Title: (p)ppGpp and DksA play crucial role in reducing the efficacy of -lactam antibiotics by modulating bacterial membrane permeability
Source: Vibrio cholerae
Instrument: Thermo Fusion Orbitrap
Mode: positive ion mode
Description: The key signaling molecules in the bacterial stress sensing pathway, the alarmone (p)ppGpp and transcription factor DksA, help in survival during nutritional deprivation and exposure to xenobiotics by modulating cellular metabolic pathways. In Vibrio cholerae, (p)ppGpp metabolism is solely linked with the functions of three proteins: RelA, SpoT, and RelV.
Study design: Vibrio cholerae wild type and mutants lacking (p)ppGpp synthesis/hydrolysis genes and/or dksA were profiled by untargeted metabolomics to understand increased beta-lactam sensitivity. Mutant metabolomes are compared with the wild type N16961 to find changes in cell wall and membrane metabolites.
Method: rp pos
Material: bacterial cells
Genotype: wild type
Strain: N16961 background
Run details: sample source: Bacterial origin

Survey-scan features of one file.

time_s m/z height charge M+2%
31 132.150 1.9e5 - -
31 120.981 1.9e5 - -
33 84.960 1.8e6 - -
33 102.970 1.5e6 - -
33 119.019 1.1e6 - -
33 148.976 9.7e5 - -
33 105.003 9.1e5 - -
33 116.986 8.0e5 - -
33 130.965 7.6e5 - -
33 86.993 6.7e5 - -
33 132.998 6.6e5 - -
33 101.009 5.1e5 - -
33 72.081 4.7e5 - -
33 89.108 4.5e5 - -
33 301.169 2.6e5 1 -
33 134.997 2.4e5 - -
33 162.991 2.3e5 - -
33 285.191 2.1e5 - -
33 121.017 1.7e5 - -
33 161.012 1.6e5 - -
33 125.986 1.4e5 - -
33 145.035 1.3e5 - -
33 176.971 1.0e5 - -
33 177.007 6.5e4 - -
33 143.997 5.9e4 - -
34 147.113 3.4e5 - -
34 130.086 7.4e4 - -
36 239.198 2.2e6 1 -
36 297.240 4.0e5 1 -
36 467.102 2.7e5 1 19
36 155.068 2.2e5 - -
36 136.073 2.2e5 - -
36 283.224 2.0e5 1 -
36 309.204 1.3e5 - -
36 255.157 1.1e5 - -
36 161.094 1.1e5 - -
36 141.089 8.7e4 - -
36 115.037 7.8e4 - -
36 301.141 7.3e4 - -
36 215.125 7.0e4 - -
36 441.298 5.5e4 - -
38 216.923 2.3e6 - -
38 255.172 2.5e5 - -
38 393.083 1.8e5 - -
40 80.948 1.3e6 - -
40 142.948 2.8e5 - -
40 305.001 6.0e4 - -
42 98.984 8.0e5 - -
42 203.052 2.4e5 - -
42 283.019 1.4e5 - -
42 90.055 1.3e5 - -
42 195.003 8.9e4 - -
42 150.112 7.3e4 - -
42 296.306 6.5e4 - -
42 188.176 6.2e4 - -
43 148.061 2.6e7 1 1
43 130.050 2.7e6 - -
43 102.055 5.2e5 - -
43 84.045 4.4e5 - -
43 147.076 2.0e5 - -
43 118.086 1.4e5 - -
43 173.021 1.0e5 - -
43 449.116 9.7e4 - -
43 104.071 5.5e4 - -
47 490.177 3.7e5 - -
47 381.079 6.3e4 - -
47 244.079 5.6e4 - -
49 116.071 2.4e6 - -
49 235.092 3.8e5 - -
49 365.106 3.4e5 1 -
49 117.102 3.0e5 - -
49 325.113 2.3e5 - -
49 428.037 1.9e5 - -
49 620.100 1.5e5 - -
49 315.588 1.4e5 - -
49 360.150 1.3e5 - -
49 161.092 1.3e5 - -
49 100.076 1.3e5 - -
49 204.087 1.1e5 - -
49 268.085 1.0e5 - -
49 222.097 7.7e4 - -
50 131.118 2.1e6 - -
50 324.059 1.6e6 - -
50 560.079 1.0e6 1 -
50 114.092 6.8e5 - -
50 667.229 2.2e5 - -
50 427.095 1.6e5 - -
50 649.219 1.6e5 - -
50 487.166 1.2e5 - -
50 70.065 1.2e5 - -
50 249.108 1.0e5 - -
50 347.025 8.8e4 - -
50 527.158 8.8e4 - -
50 326.047 8.3e4 - -
50 689.211 7.9e4 1 -
50 144.066 7.6e4 - -
50 219.098 7.3e4 - -
52 291.119 2.0e5 - -
52 582.061 5.6e4 - -
57 157.011 2.4e5 - -
63 157.035 2.0e5 - -
63 179.017 8.1e4 - -
64 79.021 3.7e6 1 5
64 101.003 6.2e5 1 5
64 245.113 9.1e4 - -
64 277.103 5.8e4 - -
66 231.613 4.3e5 2 -
66 462.220 1.2e5 1 -
66 345.065 5.6e4 2 -
68 247.129 1.1e6 1 -
68 152.057 7.0e5 1 -
68 136.062 1.0e5 - -
68 174.039 6.7e4 - -
68 242.562 5.9e4 - -
71 118.086 1.3e6 1 -
71 72.081 3.0e5 1 -
71 349.068 8.6e4 - -
73 348.071 4.8e6 1 1
73 148.097 3.3e5 1 -
73 113.035 2.1e5 - -
73 245.063 1.4e5 - -
73 130.086 5.9e4 - -
75 370.052 1.1e5 - -
75 695.134 1.1e5 1 -
77 123.055 5.6e6 1 -
77 124.059 3.6e5 - -
78 137.133 8.3e5 - -
78 139.112 3.4e5 - -
78 132.958 1.3e5 - -
78 84.960 1.2e5 - -
80 124.039 5.5e6 1 -
80 139.050 9.5e4 - -
84 308.091 2.0e5 1 -
86 139.050 1.5e5 - -
86 171.026 8.9e4 - -
86 131.034 5.5e4 - -
87 150.058 8.9e5 1 5
87 133.032 1.1e5 - -
91 364.065 6.4e5 1 -
93 220.082 8.3e4 1 -
93 245.063 8.1e4 - -
93 148.976 6.8e4 - -
98 137.046 2.1e6 1 -
98 273.084 2.5e5 1 -
98 295.066 2.4e5 1 -
100 159.028 2.3e5 1 -
100 275.135 6.8e4 - -
101 215.016 2.6e5 1 -
101 216.171 1.8e5 1 -
101 210.061 1.6e5 1 -
101 129.018 8.4e4 - -
112 130.050 1.7e5 1 -
116 248.032 3.9e5 1 -
116 266.042 6.3e4 - -
121 332.075 1.7e5 1 -
130 101.023 1.3e5 - -
130 218.959 9.3e4 - -
130 275.007 8.2e4 - -
130 202.986 7.0e4 - -
130 141.016 6.9e4 - -
135 206.048 1.8e5 1 -
137 202.180 7.0e4 1 -
144 149.961 9.9e4 - -
149 102.970 1.2e5 - -
155 462.147 6.9e4 - -
160 137.133 9.0e5 - -
162 153.128 7.6e5 - -
162 81.070 2.6e5 - -
162 118.943 1.0e5 - -
163 148.976 8.1e4 - -
165 234.243 1.1e5 - -
170 182.081 4.7e5 1 -
170 221.154 4.7e5 - -
172 445.120 9.6e5 - -
176 132.102 1.6e6 1 -
176 86.097 3.4e5 1 -
183 148.976 8.6e4 - -
188 371.101 1.5e6 - -
190 307.083 6.4e5 2 -
192 132.102 3.5e6 1 -
192 86.097 5.5e5 1 -
195 177.956 9.3e4 - -
200 148.976 7.9e4 - -
202 152.057 8.0e4 - -
202 284.099 6.9e4 - -
215 268.104 2.8e6 1 -
215 136.062 6.3e4 - -
222 234.097 9.2e4 1 -
223 169.047 1.5e5 - -
223 129.055 6.9e4 - -
227 141.959 7.5e4 - -
231 261.145 1.1e5 - -
232 284.099 3.7e6 1 -
232 269.088 2.5e6 1 -
232 137.046 2.2e6 1 -
232 152.057 6.4e5 - -
232 306.081 2.0e5 - -
232 430.157 8.6e4 - -
232 307.044 7.3e4 - -
234 291.070 6.5e5 1 -
234 194.118 1.8e5 1 -
238 247.129 1.6e5 - -
239 219.134 8.9e4 - -
239 162.991 5.6e4 - -
241 375.115 1.7e5 - -
245 228.116 1.6e5 - -
245 137.046 7.6e4 - -
245 173.078 6.3e4 - -
248 480.128 1.3e5 1 -
250 263.070 2.2e5 - -
250 116.986 2.1e5 - -
250 195.123 9.7e4 - -
250 162.991 6.0e4 - -
252 464.081 1.7e5 1 -
257 116.986 2.3e5 - -
259 162.991 6.6e4 - -
262 597.678 5.2e5 2 -
262 262.092 2.3e5 - -
262 608.669 1.5e5 2 -
262 284.074 1.1e5 - -
264 276.108 1.5e6 1 -
264 298.090 8.0e5 1 -
264 321.166 6.3e4 - -
266 318.166 4.0e5 - -
266 163.977 3.6e5 - -
269 348.177 7.0e4 - -
269 374.630 5.5e4 - -
271 479.187 3.7e5 1 -
273 501.169 1.3e5 - -
275 166.086 5.0e6 1 -
275 120.081 7.9e5 - -
277 288.192 6.7e4 - -
291 255.059 4.9e5 1 -
291 233.077 2.2e5 1 -
291 250.103 1.3e5 1 -
291 215.066 1.0e5 1 -
291 187.071 6.1e4 - -
293 260.161 1.0e5 - -
294 220.118 8.6e5 - -
294 302.196 3.9e5 - -
294 242.100 3.8e5 - -
294 217.105 1.7e5 - -
294 195.123 1.1e5 - -
294 261.145 9.7e4 - -
294 162.991 7.3e4 - -
296 209.042 2.8e5 - -
296 169.050 2.3e5 - -
296 203.139 6.2e4 - -
301 243.183 2.8e5 2 -
303 233.150 1.5e5 - -
303 162.991 7.2e4 - -
305 326.110 5.2e6 1 1
305 348.092 5.1e5 - -
305 152.057 2.1e5 - -
305 327.107 8.9e4 - -
307 116.986 3.0e5 - -
310 311.099 1.8e6 1 -
310 333.081 3.9e5 - -
310 137.046 1.6e5 - -
312 719.309 1.0e6 1 -
312 534.277 2.8e5 1 -
314 231.170 8.2e4 - -
316 365.625 7.1e4 2 -
316 730.243 6.9e4 1 -
317 229.155 2.7e5 1 -
319 302.207 1.2e5 - -
324 162.991 8.0e4 - -
326 298.097 4.4e5 - -
328 293.191 1.2e5 2 -
332 231.170 8.9e4 - -
333 261.131 1.4e5 - -
333 239.149 1.2e5 - -
333 227.175 6.6e4 - -
335 205.097 9.2e5 1 -
335 188.071 3.0e5 - -
340 362.192 6.9e4 - -
342 174.022 8.4e4 - -
344 116.986 3.4e5 - -
349 556.322 1.2e5 2 -
351 371.217 5.5e5 3 -
353 231.170 2.7e5 1 -
360 162.991 8.5e4 - -
362 149.003 2.3e5 - -
363 786.164 8.1e4 1 -
365 346.197 1.1e6 1 -
365 185.081 1.9e5 1 -
365 207.063 1.1e5 - -
365 125.039 8.1e4 - -
365 305.157 6.5e4 - -
365 283.175 6.3e4 - -
365 300.202 6.1e4 - -
374 116.986 3.6e5 - -
374 167.013 5.5e4 - -
395 457.112 1.8e5 1 -
395 344.228 8.3e4 - -
399 348.213 2.1e5 3 -
401 377.224 1.2e5 3 -
402 414.897 5.0e5 3 -
402 621.842 6.1e4 2 -
406 245.186 3.5e5 - -
408 328.223 7.4e4 - -
418 388.254 1.0e5 - -
418 518.282 8.7e4 - -
418 393.209 5.8e4 - -
420 238.099 9.5e4 - -
420 359.229 8.2e4 - -
422 162.991 8.0e4 - -
425 372.219 5.6e4 - -
427 377.146 1.8e5 - -
429 340.259 7.2e4 - -
431 360.213 1.3e6 1 -
432 318.181 6.3e4 - -
432 127.075 6.2e4 - -
436 446.261 1.3e5 - -
436 432.280 9.6e4 - -
447 330.239 5.5e4 - -
448 476.307 7.7e4 - -
448 239.089 6.3e4 - -
450 490.269 7.7e4 - -
454 241.068 1.1e5 - -
454 215.139 7.9e4 - -
454 236.113 5.9e4 - -
455 586.650 6.9e4 - -
459 520.333 8.9e4 - -
461 182.190 1.6e5 - -
461 231.170 6.2e4 - -
466 577.302 9.0e4 - -
466 183.063 8.9e4 - -
468 111.081 3.2e5 1 -
468 453.344 7.6e4 - -
470 177.112 8.6e4 - -
470 475.326 7.0e4 - -
470 374.229 6.5e4 - -
471 199.094 3.2e5 1 -
471 238.071 6.0e4 - -
473 520.620 1.1e5 3 -
473 197.018 6.2e4 - -
475 175.036 9.1e4 - -
482 432.253 5.9e4 - -
484 866.386 6.2e4 3 -
485 487.219 2.6e6 1 4
487 321.131 1.9e5 1 -
487 288.253 8.5e4 1 -
487 693.367 5.8e4 3 -
489 218.211 1.2e5 - -
491 241.204 1.0e5 - -
492 142.123 1.1e5 - -
494 304.248 7.2e4 - -
496 185.115 9.1e5 1 -
496 163.133 5.2e5 1 -
496 116.986 5.1e5 - -
496 651.728 2.0e5 2 -
496 107.070 8.7e4 - -
498 223.130 1.4e5 - -
498 125.096 7.1e4 - -
500 290.269 5.5e4 - -
501 211.094 1.9e5 - -
501 217.143 5.7e4 - -
503 103.075 1.3e5 - -
507 197.078 2.2e5 - -
507 217.047 1.5e5 - -
507 163.039 1.1e5 - -
508 163.075 1.5e5 - -
508 185.057 8.2e4 - -
517 116.986 5.3e5 - -
519 83.086 1.1e5 - -
519 288.253 6.2e4 - -
521 139.075 8.6e4 - -
521 89.060 8.1e4 - -
521 101.096 8.0e4 - -
521 236.186 6.8e4 - -
522 213.110 1.4e7 1 1
522 191.128 7.1e6 1 1
522 208.154 1.4e6 1 -
522 73.029 1.4e6 - -
522 423.235 5.6e5 - -
522 135.065 3.7e5 - -
522 275.080 3.3e5 - -
522 759.183 2.1e5 1 -
522 229.084 1.9e5 - -
522 291.053 1.8e5 - -
522 259.103 1.0e5 - -
522 145.122 8.7e4 - -
524 211.133 3.7e6 1 -
524 233.115 1.8e6 1 -
526 271.094 3.0e5 1 -
526 249.112 2.1e5 - -
526 266.139 1.6e5 - -
526 203.107 7.8e4 - -
526 225.110 5.8e4 - -
528 257.136 2.2e5 - -
528 252.181 1.1e5 - -
528 235.154 8.7e4 - -
529 261.110 8.0e4 - -
529 239.128 5.8e4 - -
531 118.979 1.3e5 - -
531 179.107 8.0e4 - -
531 183.099 8.0e4 - -
531 155.107 5.9e4 - -
533 117.091 2.2e5 1 -
